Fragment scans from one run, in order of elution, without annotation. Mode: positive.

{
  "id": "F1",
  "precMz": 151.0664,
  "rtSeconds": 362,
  "MZ": [77.0405, 78.0443, 95.0503, 96.0538, 105.0362, 106.0394, 149.0607],
  "I": [269, 28, 339, 40, 999, 168, 192]
}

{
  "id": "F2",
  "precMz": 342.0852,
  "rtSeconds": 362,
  "MZ": [95.0513, 105.0345, 106.0380, 149.0607, 150.0641, 150.9845, 163.0755, 168.9958, 177.0013, 195.0126, 212.9858, 230.9947, 239.0019, 283.0295],
  "I": [69, 999, 68, 638, 69, 166, 241, 77, 50, 94, 115, 60, 206, 193]
}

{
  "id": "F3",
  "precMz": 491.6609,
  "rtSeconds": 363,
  "MZ": [105.0347, 149.0608, 150.0637, 179.0031, 197.0136, 215.0238, 267.0551, 285.0657, 334.0989, 335.1018, 371.0830, 389.0933, 475.1106, 476.1140],
  "I": [404, 623, 59, 38, 62, 107, 56, 86, 999, 126, 120, 92, 270, 80]
}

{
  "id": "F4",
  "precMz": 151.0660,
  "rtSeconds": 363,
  "MZ": [77.0405, 78.0436, 95.0504, 96.0543, 105.0363, 106.0393, 149.0608],
  "I": [246, 32, 306, 37, 999, 167, 163]
}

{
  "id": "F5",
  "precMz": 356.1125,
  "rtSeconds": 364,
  "MZ": [105.0347, 119.0488, 149.0607, 150.0651, 163.0763, 179.0055, 181.0384, 197.0148, 215.0247, 216.0330, 233.0356, 267.0550, 285.0665, 311.0817],
  "I": [699, 93, 999, 46, 77, 89, 68, 185, 241, 46, 51, 108, 57, 135]
}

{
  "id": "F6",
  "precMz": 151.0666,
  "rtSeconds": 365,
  "MZ": [77.0404, 78.0408, 95.0508, 96.0532, 105.0365, 106.0388, 149.0611],
  "I": [280, 21, 392, 37, 999, 220, 208]
}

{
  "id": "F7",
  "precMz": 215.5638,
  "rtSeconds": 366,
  "MZ": [77.0397, 95.0514, 105.0346, 160.9926, 179.0029, 197.0141],
  "I": [64, 244, 999, 187, 425, 730]
}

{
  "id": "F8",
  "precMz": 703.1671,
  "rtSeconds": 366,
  "MZ": [149.0620, 215.0256, 285.0662, 365.1420, 371.0881, 389.0489, 390.0518, 391.0479, 407.0599, 408.0621, 409.0584, 410.0601, 425.0705, 430.0819],
  "I": [54, 36, 69, 29, 24, 153, 38, 57, 999, 196, 293, 49, 26, 26]
}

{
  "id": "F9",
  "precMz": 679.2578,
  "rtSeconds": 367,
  "MZ": [337.1070, 338.1116, 365.1384, 366.1416, 367.1450, 501.3578],
  "I": [437, 105, 999, 226, 30, 39]
}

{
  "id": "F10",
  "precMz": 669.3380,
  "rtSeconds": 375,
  "MZ": [233.0763, 337.1077, 338.1103, 351.1877, 353.1088, 355.2131, 357.2125, 359.2238, 373.2284, 374.2363, 391.2394, 622.0365, 666.4092, 669.3362],
  "I": [58, 999, 169, 43, 44, 100, 62, 76, 519, 118, 206, 48, 43, 138]
}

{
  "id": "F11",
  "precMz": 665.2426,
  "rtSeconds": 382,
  "MZ": [337.1066, 338.1103, 339.1127, 351.1234, 352.1271, 353.1291, 367.1817, 622.0311],
  "I": [739, 175, 25, 999, 217, 36, 30, 21]
}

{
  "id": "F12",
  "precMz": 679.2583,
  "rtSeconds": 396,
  "MZ": [335.1914, 337.1074, 338.1102, 339.1136, 353.2039, 365.1393, 366.1426, 367.1450],
  "I": [27, 999, 189, 26, 28, 607, 151, 21]
}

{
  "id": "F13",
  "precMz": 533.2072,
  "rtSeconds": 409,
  "MZ": [105.0350, 163.0770, 164.0795, 215.0249, 301.1119, 362.1325, 363.1328, 381.1056, 399.1160, 400.1187, 503.1433, 504.1469, 521.1538, 522.1573],
  "I": [920, 999, 135, 131, 342, 894, 112, 143, 582, 137, 975, 282, 363, 130]
}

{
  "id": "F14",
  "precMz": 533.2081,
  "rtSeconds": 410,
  "MZ": [105.0346, 106.0376, 163.0762, 164.0800, 215.0243, 301.1148, 319.0547, 362.1310, 381.1051, 399.1156, 400.1200, 503.1441, 504.1447, 521.1557],
  "I": [906, 128, 999, 160, 126, 369, 201, 723, 146, 531, 143, 834, 252, 378]
}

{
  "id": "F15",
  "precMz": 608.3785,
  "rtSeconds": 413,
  "MZ": [89.0613, 121.0664, 133.0876, 144.0786, 147.0804, 166.0933, 177.1134, 188.1052, 247.2079, 291.2339, 407.2091, 451.2352, 495.2625, 605.4341],
  "I": [542, 587, 999, 464, 322, 402, 698, 365, 488, 367, 427, 424, 345, 465]
}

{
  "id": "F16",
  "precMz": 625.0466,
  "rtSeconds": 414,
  "MZ": [393.9740, 455.9912, 475.9972, 477.9937, 540.0115, 558.0215, 622.0352, 623.0379, 625.0424],
  "I": [21, 21, 24, 40, 105, 38, 999, 178, 24]
}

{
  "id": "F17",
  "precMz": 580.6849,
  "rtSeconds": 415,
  "MZ": [89.0612, 121.0659, 124.0820, 133.0873, 144.0787, 166.0908, 177.1138, 247.2061, 407.2086, 451.2328, 495.2620, 578.6746, 579.0080, 580.6812],
  "I": [158, 109, 56, 229, 76, 53, 113, 114, 119, 117, 94, 395, 307, 999]
}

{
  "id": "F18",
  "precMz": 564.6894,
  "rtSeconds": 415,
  "MZ": [89.0614, 121.0652, 124.0830, 133.0870, 144.0782, 166.0928, 177.1126, 221.1416, 247.2069, 291.2357, 407.2053, 451.2338, 495.2660, 561.4039],
  "I": [874, 339, 323, 999, 399, 439, 810, 281, 590, 373, 637, 535, 404, 428]
}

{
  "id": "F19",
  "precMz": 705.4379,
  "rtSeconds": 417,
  "MZ": [89.0611, 121.0661, 133.0870, 144.0791, 166.0911, 177.1131, 247.2077, 291.2339, 365.1396, 366.1422, 451.2338, 702.4217, 702.9260, 705.4315],
  "I": [59, 31, 93, 34, 30, 49, 55, 41, 285, 41, 31, 55, 54, 999]
}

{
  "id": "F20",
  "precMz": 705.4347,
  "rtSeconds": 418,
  "MZ": [89.0613, 121.0661, 133.0876, 144.0786, 166.0924, 177.1141, 247.2085, 291.2342, 365.1397, 366.1434, 702.4212, 702.9274, 703.4288, 705.4316],
  "I": [55, 26, 91, 39, 29, 49, 58, 42, 226, 46, 56, 50, 28, 999]
}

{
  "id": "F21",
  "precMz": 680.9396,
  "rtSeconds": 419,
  "MZ": [89.0614, 121.0657, 133.0875, 144.0788, 166.0935, 177.1139, 247.2076, 291.2348, 337.1077, 338.1112, 365.1399, 366.1428, 367.1480, 451.2359],
  "I": [80, 46, 157, 54, 45, 81, 116, 84, 413, 85, 999, 178, 40, 52]
}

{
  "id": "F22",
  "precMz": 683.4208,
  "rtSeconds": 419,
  "MZ": [89.0612, 121.0658, 133.0876, 177.1128, 247.2078, 291.2353, 337.1079, 338.1116, 365.1399, 366.1440, 680.4098, 680.9124, 681.4111, 683.4178],
  "I": [50, 37, 80, 36, 60, 40, 60, 57, 123, 119, 73, 56, 32, 999]
}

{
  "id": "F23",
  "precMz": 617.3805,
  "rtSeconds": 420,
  "MZ": [89.0614, 133.0870, 177.1132, 247.2082, 393.9739, 415.9759, 455.9916, 475.9998, 477.9944, 540.0120, 558.0234, 614.3691, 614.8706, 617.3777],
  "I": [41, 73, 43, 48, 52, 49, 60, 61, 106, 267, 94, 105, 73, 999]
}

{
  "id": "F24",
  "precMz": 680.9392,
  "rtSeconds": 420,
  "MZ": [89.0615, 121.0667, 133.0874, 144.0788, 166.0914, 177.1127, 247.2080, 291.2340, 337.1086, 338.1121, 365.1393, 366.1425, 367.1481, 451.2359],
  "I": [66, 34, 99, 42, 33, 51, 82, 50, 501, 83, 999, 184, 34, 24]
}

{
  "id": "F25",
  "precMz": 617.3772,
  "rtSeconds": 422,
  "MZ": [89.0609, 133.0877, 351.9621, 393.9722, 413.9775, 415.9766, 455.9914, 475.9965, 477.9929, 540.0110, 558.0201, 614.3708, 614.8687, 617.3759],
  "I": [53, 70, 51, 107, 70, 61, 90, 93, 183, 553, 178, 123, 73, 999]
}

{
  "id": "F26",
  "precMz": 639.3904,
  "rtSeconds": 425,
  "MZ": [89.0603, 121.0654, 133.0873, 165.0919, 177.1121, 188.1053, 247.2084, 337.1096, 341.2039, 371.2140, 636.3785, 636.8824, 637.3892, 639.3886],
  "I": [68, 22, 72, 40, 41, 22, 42, 24, 25, 23, 86, 43, 33, 999]
}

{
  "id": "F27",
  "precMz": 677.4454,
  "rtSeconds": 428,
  "MZ": [89.0609, 133.0872, 144.0780, 177.1142, 333.1894, 337.1066, 338.1119, 365.1385, 366.1415, 644.4062, 644.9133, 652.3942, 652.8945, 674.4100],
  "I": [98, 169, 57, 87, 53, 453, 95, 999, 166, 117, 53, 107, 64, 59]
}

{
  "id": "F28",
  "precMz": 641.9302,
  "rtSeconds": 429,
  "MZ": [89.0606, 133.0864, 177.1130, 321.2130, 339.2228, 340.2259, 341.2134, 345.2404, 357.2333, 358.2365, 375.2442, 376.2472, 639.4100, 639.4911],
  "I": [98, 142, 83, 63, 547, 108, 73, 100, 999, 210, 463, 114, 135, 249]
}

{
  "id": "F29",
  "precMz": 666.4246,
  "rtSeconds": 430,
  "MZ": [89.0612, 133.0858, 144.0786, 166.0906, 177.1132, 333.1887, 365.1382, 600.3810, 663.4135, 663.4688, 663.9174, 664.4146, 664.4763, 666.4232],
  "I": [54, 92, 31, 20, 50, 25, 54, 17, 96, 83, 43, 26, 40, 999]
}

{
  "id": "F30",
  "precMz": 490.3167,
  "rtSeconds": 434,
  "MZ": [89.0607, 133.0871, 144.0787, 177.1116, 251.0813, 289.1623, 333.1899, 378.2192, 487.3087, 487.3632, 487.8083, 488.3142, 488.3666, 490.3143],
  "I": [67, 92, 42, 60, 23, 26, 55, 23, 196, 495, 103, 94, 184, 999]
}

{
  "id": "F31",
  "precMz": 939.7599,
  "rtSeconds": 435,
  "MZ": [339.2223, 357.2336, 358.2371, 375.2436, 376.2459, 639.4919, 640.4952, 641.4979],
  "I": [39, 267, 50, 155, 35, 999, 405, 86]
}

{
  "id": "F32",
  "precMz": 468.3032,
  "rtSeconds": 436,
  "MZ": [89.0608, 133.0851, 144.0771, 177.1123, 251.0846, 333.1884, 339.2341, 357.2373, 399.2652, 465.2916, 465.7964, 466.2951, 466.7989, 468.3012],
  "I": [124, 214, 78, 118, 74, 76, 50, 112, 44, 343, 113, 128, 42, 999]
}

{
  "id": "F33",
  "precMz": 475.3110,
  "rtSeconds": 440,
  "MZ": [133.0879, 144.0766, 177.1135, 251.0795, 339.2167, 365.1425, 375.2407, 437.2331, 450.2859, 472.3008, 472.8045, 473.3477, 475.3085],
  "I": [123, 33, 47, 30, 57, 32, 38, 33, 47, 203, 154, 898, 999]
}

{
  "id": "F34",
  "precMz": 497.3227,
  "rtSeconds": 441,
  "MZ": [89.0602, 105.0345, 133.0860, 144.0772, 177.1149, 232.8921, 251.0848, 339.2181, 357.2345, 481.2583, 494.3134, 494.8141, 495.3234, 497.3234],
  "I": [57, 36, 57, 54, 39, 30, 33, 33, 53, 36, 194, 100, 45, 999]
}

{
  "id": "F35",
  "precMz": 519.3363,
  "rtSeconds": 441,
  "MZ": [89.0612, 133.0857, 461.2789, 516.3255, 516.8282, 517.2877, 517.3740, 519.3359],
  "I": [43, 20, 20, 44, 38, 22, 999, 377]
}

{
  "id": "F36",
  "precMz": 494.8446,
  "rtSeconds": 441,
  "MZ": [85.1024, 89.0601, 133.0889, 144.0744, 177.1169, 285.0263, 289.1603, 357.2318, 493.3107],
  "I": [412, 778, 999, 374, 421, 348, 323, 527, 421]
}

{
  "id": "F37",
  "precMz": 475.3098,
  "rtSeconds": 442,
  "MZ": [89.0604, 133.0860, 177.1144, 251.0775, 472.3035, 472.8021, 473.2322, 473.3475, 475.3104],
  "I": [22, 28, 24, 25, 112, 80, 22, 999, 444]
}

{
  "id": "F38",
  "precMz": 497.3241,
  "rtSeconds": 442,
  "MZ": [89.0616, 133.0867, 144.0783, 251.0819, 339.2205, 357.2370, 375.2465, 494.3083, 494.8179, 497.3245],
  "I": [54, 118, 54, 56, 49, 68, 44, 111, 128, 999]
}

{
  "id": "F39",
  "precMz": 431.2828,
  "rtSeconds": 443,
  "MZ": [105.0354, 197.0132, 215.0232, 267.0531, 285.0680, 339.2225, 355.1953, 357.2345, 428.2761, 428.7790, 429.3200, 431.2831],
  "I": [26, 28, 37, 23, 26, 28, 23, 22, 111, 87, 999, 138]
}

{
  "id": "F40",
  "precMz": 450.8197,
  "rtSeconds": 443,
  "MZ": [149.0598, 197.0119, 215.0233, 251.0853, 407.0634],
  "I": [708, 999, 772, 799, 926]
}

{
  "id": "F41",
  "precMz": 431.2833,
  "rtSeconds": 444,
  "MZ": [89.0622, 105.0330, 197.0149, 251.0822, 277.1023, 355.1899, 406.2657, 407.0630, 428.2764, 428.7740, 429.3232, 431.2833],
  "I": [64, 59, 39, 51, 46, 48, 59, 61, 124, 75, 999, 267]
}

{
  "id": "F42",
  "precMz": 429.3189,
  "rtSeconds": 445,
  "MZ": [89.0605, 105.0348, 149.0616, 163.0766, 197.0125, 207.0514, 215.0227, 339.2200, 357.2346, 408.0604, 427.3192, 429.3219],
  "I": [55, 70, 109, 73, 64, 59, 129, 94, 62, 46, 47, 999]
}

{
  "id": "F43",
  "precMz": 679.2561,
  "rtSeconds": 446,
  "MZ": [337.1060, 338.1113, 365.1382, 366.1421, 619.4507, 677.4490],
  "I": [518, 92, 999, 273, 29, 977]
}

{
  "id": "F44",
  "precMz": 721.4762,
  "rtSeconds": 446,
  "MZ": [365.1375, 663.4734, 664.4799, 679.4317, 717.9728, 719.4543, 719.4899, 721.4759],
  "I": [13, 14, 8, 15, 8, 8, 11, 999]
}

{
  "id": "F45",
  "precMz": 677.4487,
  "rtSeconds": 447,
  "MZ": [337.1066, 338.1090, 365.1376, 366.1409, 367.1427, 677.4495],
  "I": [500, 71, 990, 217, 22, 999]
}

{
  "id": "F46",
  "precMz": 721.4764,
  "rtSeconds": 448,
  "MZ": [337.1105, 663.4653, 721.4754],
  "I": [11, 26, 999]
}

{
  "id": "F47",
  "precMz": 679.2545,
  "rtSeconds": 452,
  "MZ": [337.1067, 338.1083, 365.1379, 366.1421, 367.1435, 445.2369, 619.4370, 677.4512],
  "I": [539, 116, 999, 260, 36, 21, 30, 648]
}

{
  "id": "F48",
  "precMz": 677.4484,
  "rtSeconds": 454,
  "MZ": [337.1063, 338.1101, 365.0756, 365.1375, 366.1404, 367.1439, 677.4497],
  "I": [541, 96, 22, 999, 218, 25, 885]
}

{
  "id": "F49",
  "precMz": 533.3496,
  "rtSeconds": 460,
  "MZ": [531.3898],
  "I": [999]
}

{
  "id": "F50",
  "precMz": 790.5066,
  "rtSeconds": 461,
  "MZ": [89.0602, 133.0858, 144.0785, 166.0905, 177.1136, 184.0743, 188.1039, 333.1919, 445.2333, 446.2385, 787.4893, 788.0244, 788.5157, 790.5046],
  "I": [52, 140, 46, 69, 85, 97, 60, 54, 162, 42, 117, 59, 53, 999]
}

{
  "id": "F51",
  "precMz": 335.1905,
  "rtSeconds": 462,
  "MZ": [105.0336, 140.9884, 149.0602, 150.0657, 157.0149, 167.0018, 174.9907, 184.9873, 189.0065, 215.0208, 333.1548, 333.2034, 335.1880],
  "I": [443, 220, 999, 556, 348, 203, 198, 206, 394, 230, 250, 279, 828]
}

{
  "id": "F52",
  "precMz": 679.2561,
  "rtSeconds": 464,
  "MZ": [89.0610, 133.0863, 144.0788, 166.0903, 177.1123, 188.1050, 221.1394, 333.1889, 337.1067, 338.1097, 365.1379, 366.1407, 677.4388, 677.4875],
  "I": [59, 94, 37, 24, 75, 22, 27, 26, 450, 102, 999, 189, 74, 110]
}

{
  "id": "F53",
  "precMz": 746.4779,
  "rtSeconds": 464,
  "MZ": [87.0427, 89.0597, 133.0891, 144.0790, 166.0892, 177.1141, 188.1022, 337.1050, 680.4404, 680.9390, 681.4483, 743.4589, 744.4862, 746.4774],
  "I": [33, 61, 54, 89, 40, 89, 59, 46, 110, 85, 46, 51, 49, 999]
}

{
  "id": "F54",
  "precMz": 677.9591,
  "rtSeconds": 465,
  "MZ": [89.0610, 133.0859, 144.0781, 166.0892, 177.1129, 188.1060, 221.1387, 333.1882, 337.1059, 338.1078, 365.1375, 366.1406, 367.1440, 377.2155],
  "I": [87, 93, 58, 24, 91, 26, 22, 26, 537, 119, 999, 209, 23, 39]
}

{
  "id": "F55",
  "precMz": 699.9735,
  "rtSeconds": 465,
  "MZ": [89.0611, 102.0686, 133.0860, 144.0779, 166.0878, 177.1112, 188.1057, 221.1385, 337.1056, 377.2175, 407.0573, 463.2581, 636.4083, 636.9117],
  "I": [411, 330, 999, 502, 216, 466, 178, 193, 191, 369, 457, 157, 523, 297]
}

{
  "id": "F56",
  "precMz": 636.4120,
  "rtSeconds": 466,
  "MZ": [89.0609, 133.0863, 144.0782, 166.0923, 177.1127, 221.1397, 333.1888, 377.2139, 633.4062, 633.4589, 633.9056, 634.4069, 634.4575, 636.4105],
  "I": [35, 53, 16, 20, 26, 10, 19, 15, 39, 44, 31, 14, 19, 999]
}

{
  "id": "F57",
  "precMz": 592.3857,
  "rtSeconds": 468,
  "MZ": [89.0612, 133.0866, 144.0775, 166.0908, 177.1119, 221.1382, 333.1893, 377.2147, 589.3743, 589.4350, 589.8765, 590.3815, 590.4391, 592.3846],
  "I": [29, 52, 19, 13, 34, 9, 15, 16, 58, 65, 24, 13, 19, 999]
}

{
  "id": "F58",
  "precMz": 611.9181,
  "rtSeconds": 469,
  "MZ": [89.0616, 133.0873, 144.0773, 166.0892, 177.1134, 188.1051, 221.1394, 333.1897, 337.1074, 377.2223, 421.2394, 589.3900, 609.3422, 610.3551],
  "I": [558, 999, 682, 372, 655, 187, 171, 311, 201, 198, 187, 166, 628, 502]
}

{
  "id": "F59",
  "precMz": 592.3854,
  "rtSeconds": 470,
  "MZ": [89.0607, 133.0880, 144.0774, 166.0912, 177.1130, 221.1383, 337.1077, 377.2161, 589.3765, 589.4304, 589.8735, 590.3862, 590.4398, 592.3842],
  "I": [38, 44, 24, 15, 24, 15, 23, 18, 41, 139, 22, 17, 65, 999]
}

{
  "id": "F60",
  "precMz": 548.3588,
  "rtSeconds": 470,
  "MZ": [89.0610, 133.0862, 144.0775, 177.1129, 333.1885, 337.1064, 377.2144, 545.3507, 545.4039, 545.8521, 546.3513, 546.4080, 546.4868, 548.3573],
  "I": [30, 64, 22, 17, 20, 60, 19, 70, 94, 47, 25, 45, 14, 999]
}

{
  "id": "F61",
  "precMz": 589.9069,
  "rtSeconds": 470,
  "MZ": [89.0601, 133.0855, 144.0762, 166.0918, 177.1117, 188.1042, 210.1214, 221.1373, 289.1628, 333.1898, 337.1078, 377.2110, 421.2508, 548.3521],
  "I": [634, 999, 323, 247, 479, 192, 114, 204, 160, 299, 113, 262, 156, 140]
}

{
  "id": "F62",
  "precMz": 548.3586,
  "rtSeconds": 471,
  "MZ": [89.0613, 133.0869, 144.0776, 177.1125, 233.0771, 337.1053, 338.1106, 377.2157, 545.3486, 545.4056, 545.8488, 546.3508, 546.4113, 548.3569],
  "I": [52, 49, 24, 39, 20, 102, 30, 21, 71, 141, 37, 29, 73, 999]
}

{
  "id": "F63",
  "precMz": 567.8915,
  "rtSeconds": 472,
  "MZ": [85.1034, 89.0611, 102.0680, 133.0875, 144.0784, 166.0892, 177.1151, 210.1188, 333.1975, 337.1083, 377.2158, 421.2472, 565.3746],
  "I": [188, 370, 195, 999, 254, 188, 237, 140, 165, 235, 261, 156, 186]
}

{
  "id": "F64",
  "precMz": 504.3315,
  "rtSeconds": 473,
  "MZ": [89.0606, 133.0857, 144.0800, 166.0906, 177.1104, 289.1676, 333.1889, 437.2374, 501.2725, 501.3243, 501.3812, 501.8206, 502.3818, 504.3306],
  "I": [80, 75, 27, 23, 30, 19, 32, 19, 19, 85, 254, 70, 126, 999]
}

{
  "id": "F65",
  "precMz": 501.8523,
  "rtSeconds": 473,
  "MZ": [89.0613, 133.0866, 166.0905, 177.1132, 207.0527, 289.1656, 333.1904, 377.2142],
  "I": [999, 669, 318, 413, 190, 206, 437, 256]
}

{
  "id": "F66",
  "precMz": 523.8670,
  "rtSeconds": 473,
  "MZ": [89.0618, 133.0862, 139.1124, 177.1138, 333.1907, 337.1073, 377.2170],
  "I": [999, 889, 424, 387, 501, 354, 476]
}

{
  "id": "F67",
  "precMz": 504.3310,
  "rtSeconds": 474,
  "MZ": [89.0612, 133.0881, 144.0789, 177.1126, 215.0216, 337.1074, 501.3808, 501.8207, 502.3826, 504.3293],
  "I": [36, 68, 43, 31, 41, 48, 410, 35, 191, 999]
}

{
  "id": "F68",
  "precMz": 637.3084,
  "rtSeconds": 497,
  "MZ": [295.1072, 337.0234, 337.1038, 393.0874, 394.0874, 395.0867, 525.1850, 526.1934, 581.2468, 582.2463, 583.2521, 637.3097],
  "I": [51, 267, 159, 423, 58, 50, 423, 107, 999, 304, 90, 361]
}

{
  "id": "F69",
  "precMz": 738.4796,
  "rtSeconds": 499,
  "MZ": [89.0607, 133.0853, 144.0774, 177.1078, 184.0733, 289.1580, 337.1039, 365.1376, 399.2103, 421.2313, 735.5225, 736.5089, 738.4804],
  "I": [38, 100, 68, 30, 165, 32, 77, 31, 40, 74, 175, 51, 999]
}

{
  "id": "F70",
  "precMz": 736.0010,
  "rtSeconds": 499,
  "MZ": [89.0623, 102.0698, 124.0818, 133.0855, 144.0772, 184.0744, 337.1093, 377.2161, 421.2370],
  "I": [325, 224, 153, 234, 158, 999, 329, 151, 253]
}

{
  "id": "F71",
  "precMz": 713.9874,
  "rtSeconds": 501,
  "MZ": [89.0619, 117.0911, 133.0872, 175.1329, 210.1188, 264.2684, 337.1041, 338.1126, 377.2164, 399.2072, 400.2202, 518.5018],
  "I": [291, 252, 862, 340, 267, 510, 890, 279, 243, 999, 316, 404]
}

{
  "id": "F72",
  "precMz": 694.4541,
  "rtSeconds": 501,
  "MZ": [89.0545, 133.0866, 144.0732, 177.1113, 221.1390, 337.1062, 365.1341, 691.5016, 692.4944, 694.4532],
  "I": [19, 78, 37, 38, 25, 53, 32, 125, 55, 999]
}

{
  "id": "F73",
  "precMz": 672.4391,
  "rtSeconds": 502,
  "MZ": [89.0604, 102.0720, 133.0869, 144.0777, 166.0894, 177.1107, 221.1386, 333.1900, 337.1088, 377.2177, 672.4398],
  "I": [58, 18, 53, 26, 50, 36, 16, 24, 37, 23, 999]
}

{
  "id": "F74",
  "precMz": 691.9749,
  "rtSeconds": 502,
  "MZ": [89.0615, 133.0860, 144.0742, 166.0934, 177.1111, 188.1035, 221.1424, 337.1055],
  "I": [854, 999, 333, 449, 529, 305, 425, 750]
}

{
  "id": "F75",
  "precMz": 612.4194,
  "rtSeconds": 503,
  "MZ": [337.1041, 609.3431, 610.3477, 612.4186],
  "I": [149, 341, 153, 999]
}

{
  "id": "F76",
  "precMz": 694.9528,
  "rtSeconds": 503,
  "MZ": [133.0854, 144.0793, 337.1059, 691.4953, 692.4885, 694.9520],
  "I": [105, 126, 291, 246, 147, 999]
}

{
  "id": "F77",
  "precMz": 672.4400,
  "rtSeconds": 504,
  "MZ": [133.0872, 168.1087, 177.1130, 333.1921, 672.4386],
  "I": [46, 37, 38, 42, 999]
}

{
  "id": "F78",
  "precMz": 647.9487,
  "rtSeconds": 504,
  "MZ": [337.1054, 338.1086],
  "I": [999, 131]
}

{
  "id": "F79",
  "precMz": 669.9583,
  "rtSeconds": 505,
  "MZ": [89.0595, 133.0841, 177.1138, 262.2520, 283.2614, 311.2968, 337.1053],
  "I": [362, 421, 523, 354, 350, 447, 999]
}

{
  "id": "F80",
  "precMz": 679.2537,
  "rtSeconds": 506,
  "MZ": [337.1055, 338.1090, 365.1368, 366.1402, 367.1400],
  "I": [514, 113, 999, 218, 33]
}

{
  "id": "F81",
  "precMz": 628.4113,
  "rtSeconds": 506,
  "MZ": [133.0875, 144.0765, 188.1046, 337.0993, 625.0350, 626.0403, 628.4091],
  "I": [61, 53, 37, 56, 146, 46, 999]
}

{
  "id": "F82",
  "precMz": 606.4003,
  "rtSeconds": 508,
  "MZ": [87.0440, 89.0633, 133.0861, 166.0931, 177.1091, 293.1409, 337.1048, 365.1374, 603.4463, 604.4492, 606.3995],
  "I": [33, 50, 60, 52, 37, 33, 101, 83, 180, 61, 999]
}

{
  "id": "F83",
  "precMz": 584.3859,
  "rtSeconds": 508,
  "MZ": [89.0613, 133.0853, 144.0797, 166.0903, 333.1916, 337.1080, 377.2188, 558.0139, 584.3839],
  "I": [18, 34, 35, 22, 33, 52, 24, 31, 999]
}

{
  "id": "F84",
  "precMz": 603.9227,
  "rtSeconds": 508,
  "MZ": [133.0886, 144.0784, 337.1082, 365.1385, 601.3150],
  "I": [542, 647, 647, 999, 799]
}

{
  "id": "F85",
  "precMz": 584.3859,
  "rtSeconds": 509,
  "MZ": [89.0567, 144.0752, 177.1286, 337.1020, 558.0132, 581.3726, 584.3865],
  "I": [46, 36, 33, 41, 40, 36, 999]
}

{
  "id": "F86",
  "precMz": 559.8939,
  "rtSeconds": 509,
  "MZ": [89.0587, 177.1107, 333.1911, 337.1063],
  "I": [991, 889, 677, 999]
}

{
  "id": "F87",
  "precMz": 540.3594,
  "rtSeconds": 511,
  "MZ": [337.1079, 537.8655, 540.3594],
  "I": [108, 42, 999]
}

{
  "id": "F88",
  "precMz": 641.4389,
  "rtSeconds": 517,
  "MZ": [117.0900, 337.1030, 641.4374],
  "I": [57, 57, 999]
}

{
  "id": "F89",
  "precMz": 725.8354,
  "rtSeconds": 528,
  "MZ": [117.0923, 157.1215, 337.1010, 365.1360, 409.2694, 438.3065, 448.2994, 467.3128, 496.3321, 525.3499, 542.4938, 666.4893, 667.4866, 725.8364],
  "I": [74, 51, 98, 54, 59, 55, 53, 64, 79, 60, 71, 102, 51, 999]
}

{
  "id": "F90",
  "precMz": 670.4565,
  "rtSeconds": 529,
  "MZ": [157.1057, 337.1100, 389.2474, 563.3815, 651.6016, 670.4591],
  "I": [26, 27, 36, 28, 27, 999]
}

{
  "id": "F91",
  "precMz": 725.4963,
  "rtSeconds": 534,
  "MZ": [175.1316, 177.1133, 337.1061, 447.2913, 467.3062, 496.3321, 525.8536, 554.3716, 666.4790, 680.4631, 725.4975],
  "I": [93, 66, 137, 67, 141, 85, 82, 89, 105, 100, 999]
}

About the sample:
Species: Homo sapiens
Instrument: maXis
Preparation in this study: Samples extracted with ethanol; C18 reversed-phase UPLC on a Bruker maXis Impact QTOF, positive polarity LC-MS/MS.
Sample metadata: clinical group: healthy late preterm infant; method: C18 RP-UPLC maXis Impact positive mode; material: feces
Repository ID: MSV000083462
